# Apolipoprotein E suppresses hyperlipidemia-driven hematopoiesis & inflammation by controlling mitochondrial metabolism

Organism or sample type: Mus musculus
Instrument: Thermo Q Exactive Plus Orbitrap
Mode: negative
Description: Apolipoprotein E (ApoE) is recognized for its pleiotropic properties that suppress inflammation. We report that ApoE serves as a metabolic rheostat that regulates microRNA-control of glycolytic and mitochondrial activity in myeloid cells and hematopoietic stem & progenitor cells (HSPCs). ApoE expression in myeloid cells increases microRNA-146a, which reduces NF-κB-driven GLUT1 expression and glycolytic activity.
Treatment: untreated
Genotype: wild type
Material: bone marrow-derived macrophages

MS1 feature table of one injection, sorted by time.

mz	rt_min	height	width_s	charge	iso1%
826.023	11.05	4.1e5	39	-	-
223.005	11.05	4.1e5	11	-	-
492.991	11.05	3.4e5	36	-	-
335.035	11.05	1.8e5	26	-	-
70.452	11.05	1.3e5	15	-	-
769.553	11.08	7.5e5	11	1	21
824.058	11.08	6.6e5	15	-	-
728.550	11.08	5.8e5	10	-	-
511.018	11.08	2.5e5	42	-	-
768.530	11.08	1.3e5	15	-	-
82.003	11.10	5.3e5	15	-	-
305.218	11.10	2.5e5	18	-	-
156.998	11.10	2.3e5	29	-	-
141.802	11.10	1.7e5	13	-	-
687.548	11.13	5.0e5	11	-	-
851.557	11.13	3.8e5	15	2	69
141.045	11.13	2.6e5	25	-	-
811.054	11.13	2.3e5	15	-	-
222.903	11.13	2.1e5	18	-	-
387.304	11.13	1.7e5	11	-	-
102.056	11.13	1.7e5	11	-	-
91.030	11.13	1.6e5	59	-	-
252.047	11.13	1.6e5	26	-	-
387.061	11.16	4.2e5	23	-	-
385.453	11.16	3.7e5	13	-	-
181.010	11.16	2.7e5	47	-	-
770.054	11.16	2.7e5	13	2	59
743.057	11.16	2.7e5	13	-	-
306.135	11.16	2.4e5	13	-	-
850.031	11.16	2.4e5	34	-	-
155.033	11.16	2.3e5	21	-	-
718.051	11.16	2.2e5	44	-	-
593.022	11.16	1.9e5	55	-	-
88.563	11.16	1.5e5	16	-	-
469.308	11.16	1.4e5	11	-	-
223.032	11.18	1.2e6	18	-	-
390.035	11.18	5.0e5	52	-	-
223.006	11.21	4.4e5	8	-	-
223.714	11.21	4.2e5	13	-	-
141.137	11.21	3.5e5	60	-	-
97.027	11.21	1.6e5	20	-	-
838.553	11.24	8.0e5	42	-	-
727.024	11.24	4.1e5	23	-	-
657.000	11.24	3.9e5	36	-	-
61.340	11.24	2.5e5	44	-	-
604.016	11.24	2.3e5	42	-	-
466.932	11.24	1.9e5	11	-	-
88.564	11.24	1.9e5	8	-	-
645.522	11.24	1.7e5	31	-	-
468.759	11.24	1.5e5	15	-	-
64.808	11.24	9.4e4	13	-	-
141.035	11.27	9.1e5	8	-	-
263.013	11.27	4.4e5	49	-	-
222.932	11.27	3.9e5	78	-	-
768.028	11.27	3.8e5	44	-	-
388.604	11.27	3.2e5	13	-	-
785.523	11.27	2.9e5	11	-	-
574.996	11.27	2.7e5	18	-	-
386.825	11.27	2.5e5	15	-	-
813.021	11.27	2.0e5	44	-	-
404.004	11.27	1.9e5	15	-	-
469.074	11.27	1.9e5	20	-	-
322.995	11.27	1.7e5	15	-	-
692.996	11.27	1.6e5	15	-	-
142.407	11.27	1.3e5	15	-	-
122.023	11.27	1.2e5	16	-	-
141.037	11.29	1.2e6	42	-	-
82.004	11.29	4.9e5	10	-	-
568.012	11.29	3.1e5	10	-	-
363.986	11.29	2.4e5	11	-	-
321.081	11.32	7.3e5	10	-	-
141.039	11.32	5.6e5	25	-	-
810.042	11.32	3.6e5	5	-	-
222.901	11.32	3.2e5	77	-	-
198.075	11.32	2.3e5	7	-	-
322.001	11.32	1.9e5	25	-	-
226.028	11.32	1.8e5	15	-	-
564.029	11.35	1.2e6	10	-	-
646.034	11.35	8.9e5	8	-	-
236.999	11.35	7.2e5	10	-	-
728.038	11.35	6.9e5	8	-	-
319.003	11.35	4.4e5	8	-	-
401.007	11.35	3.0e5	10	-	-
125.043	11.35	2.4e5	8	-	-
401.131	11.35	2.3e5	20	-	-
483.009	11.35	2.0e5	7	-	-
120.038	11.38	4.1e5	64	-	-
154.012	11.40	8.0e5	10	-	-
309.032	11.40	4.1e5	8	-	-
85.030	11.40	3.8e5	7	-	-
115.004	11.40	3.3e5	13	-	-
287.050	11.40	3.2e5	8	-	-
331.014	11.40	3.2e5	7	-	-
251.990	11.40	2.5e5	8	-	-
211.971	11.40	2.3e5	10	-	-
413.017	11.40	2.1e5	7	-	-
215.015	11.43	1.1e6	25	-	-
241.031	11.43	9.2e5	71	-	-
267.091	11.43	6.9e5	18	-	-
215.033	11.43	6.2e5	16	1	23
